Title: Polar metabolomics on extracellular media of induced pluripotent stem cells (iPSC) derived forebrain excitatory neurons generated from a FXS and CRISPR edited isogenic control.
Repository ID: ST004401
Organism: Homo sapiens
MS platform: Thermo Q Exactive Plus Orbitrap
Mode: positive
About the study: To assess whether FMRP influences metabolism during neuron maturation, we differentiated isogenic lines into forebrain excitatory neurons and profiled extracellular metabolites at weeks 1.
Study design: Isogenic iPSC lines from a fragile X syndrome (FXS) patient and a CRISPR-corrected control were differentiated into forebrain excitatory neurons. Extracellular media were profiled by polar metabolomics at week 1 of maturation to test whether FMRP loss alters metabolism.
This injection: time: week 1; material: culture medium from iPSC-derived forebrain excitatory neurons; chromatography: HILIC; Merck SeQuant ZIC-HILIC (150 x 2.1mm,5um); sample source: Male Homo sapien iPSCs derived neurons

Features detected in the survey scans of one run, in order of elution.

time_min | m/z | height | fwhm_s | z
3.78 | 196.108 | 4.4e4 | 29 | -
3.78 | 222.149 | 4.3e4 | 16 | -
3.78 | 161.071 | 3.7e4 | 17 | -
3.81 | 115.087 | 4.0e5 | 10 | -
3.81 | 170.100 | 1.1e5 | 12 | -
3.81 | 178.098 | 1.1e5 | 146 | -
3.81 | 166.975 | 9.5e4 | 46 | -
3.81 | 170.059 | 9.3e4 | 20 | -
3.81 | 123.092 | 9.1e4 | 62 | -
3.81 | 152.076 | 8.4e4 | 10 | -
3.81 | 88.078 | 5.3e4 | 13 | -
3.81 | 150.091 | 4.5e4 | 27 | -
3.81 | 238.180 | 3.5e4 | 17 | -
3.83 | 196.077 | 2.4e5 | 14 | -
3.83 | 106.065 | 1.1e5 | 16 | -
3.83 | 182.092 | 9.5e4 | 103 | -
3.83 | 118.082 | 9.4e4 | 27 | -
3.83 | 195.081 | 6.2e4 | 16 | -
3.83 | 259.190 | 6.0e4 | 146 | -
3.83 | 388.342 | 5.5e4 | 62 | -
3.83 | 343.306 | 5.1e4 | 14 | -
3.83 | 104.037 | 4.9e4 | 17 | -
3.83 | 283.165 | 4.5e4 | 19 | -
3.83 | 176.035 | 3.9e4 | 41 | -
3.85 | 274.055 | 1.1e5 | 12 | -
3.85 | 193.097 | 1.1e5 | 10 | -
3.85 | 153.113 | 4.7e4 | 36 | -
3.85 | 189.168 | 4.6e4 | 22 | -
3.85 | 550.628 | 4.5e4 | 22 | -
3.85 | 135.080 | 4.2e4 | 16 | -
3.88 | 171.078 | 2.8e5 | 17 | -
3.88 | 131.162 | 1.3e5 | 154 | -
3.88 | 96.081 | 1.0e5 | 25 | -
3.88 | 347.140 | 9.8e4 | 12 | -
3.88 | 194.092 | 5.1e4 | 16 | -
3.88 | 168.946 | 4.6e4 | 10 | -
3.88 | 200.128 | 3.3e4 | 17 | -
3.90 | 147.113 | 2.2e5 | 160 | -
3.90 | 227.122 | 2.1e5 | 25 | -
3.90 | 182.048 | 1.1e5 | 20 | -
3.90 | 214.108 | 8.2e4 | 52 | -
3.90 | 96.064 | 6.2e4 | 93 | -
3.90 | 175.086 | 4.9e4 | 10 | -
3.90 | 168.102 | 4.5e4 | 9 | -
3.90 | 160.062 | 3.7e4 | 13 | -
3.93 | 170.087 | 3.8e5 | 19 | -
3.93 | 229.155 | 1.3e5 | 35 | -
3.93 | 122.097 | 1.3e5 | 156 | -
3.93 | 124.039 | 7.4e4 | 25 | -
3.93 | 122.060 | 7.2e4 | 33 | -
3.93 | 131.126 | 6.4e4 | 61 | -
3.93 | 181.097 | 6.2e4 | 56 | -
3.93 | 220.056 | 5.6e4 | 13 | -
3.93 | 213.094 | 4.3e4 | 19 | -
3.95 | 220.133 | 1.3e5 | 88 | -
3.95 | 170.093 | 9.6e4 | 23 | -
3.95 | 215.077 | 4.8e4 | 38 | -
3.95 | 190.097 | 4.0e4 | 19 | -
3.97 | 163.098 | 3.0e5 | 141 | -
3.97 | 178.132 | 1.0e5 | 55 | -
3.97 | 155.093 | 9.2e4 | 55 | -
3.97 | 191.093 | 9.2e4 | 97 | -
3.97 | 176.093 | 8.8e4 | 77 | -
3.97 | 102.067 | 7.9e4 | 77 | -
3.97 | 222.112 | 7.4e4 | 17 | -
3.97 | 175.123 | 5.6e4 | 71 | -
3.97 | 159.149 | 5.4e4 | 17 | -
3.97 | 156.065 | 4.9e4 | 9 | -
3.97 | 232.083 | 4.9e4 | 46 | -
3.97 | 208.108 | 4.5e4 | 20 | -
4.00 | 125.071 | 4.1e5 | 115 | -
4.00 | 101.071 | 3.7e5 | 141 | -
4.00 | 85.077 | 3.2e5 | 79 | -
4.00 | 158.096 | 3.1e5 | 154 | 1
4.00 | 84.081 | 2.8e5 | 108 | -
4.00 | 149.082 | 2.7e5 | 140 | -
4.00 | 148.087 | 2.1e5 | 150 | -
4.00 | 459.148 | 1.9e5 | 41 | 1
4.00 | 175.098 | 1.6e5 | 126 | -
4.00 | 87.092 | 1.6e5 | 146 | -
4.00 | 303.123 | 1.5e5 | 72 | -
4.00 | 167.082 | 1.1e5 | 49 | -
4.00 | 153.077 | 9.5e4 | 45 | -
4.00 | 151.087 | 9.3e4 | 151 | -
4.00 | 217.118 | 8.6e4 | 32 | -
4.00 | 128.090 | 5.7e4 | 78 | -
4.00 | 198.124 | 5.5e4 | 45 | -
4.00 | 136.067 | 4.8e4 | 28 | -
4.00 | 152.118 | 4.8e4 | 7 | -
4.00 | 180.088 | 4.6e4 | 61 | -
4.00 | 154.050 | 4.4e4 | 30 | -
4.00 | 86.072 | 3.9e4 | 16 | -
4.00 | 128.126 | 3.3e4 | 20 | -
4.02 | 159.076 | 5.0e4 | 16 | -
4.02 | 227.103 | 4.4e4 | 45 | -
4.02 | 201.139 | 4.1e4 | 17 | -
4.02 | 234.134 | 3.6e4 | 23 | -
4.02 | 208.170 | 3.3e4 | 12 | -
4.07 | 109.076 | 3.4e5 | 143 | -
4.07 | 149.023 | 3.0e5 | 150 | -
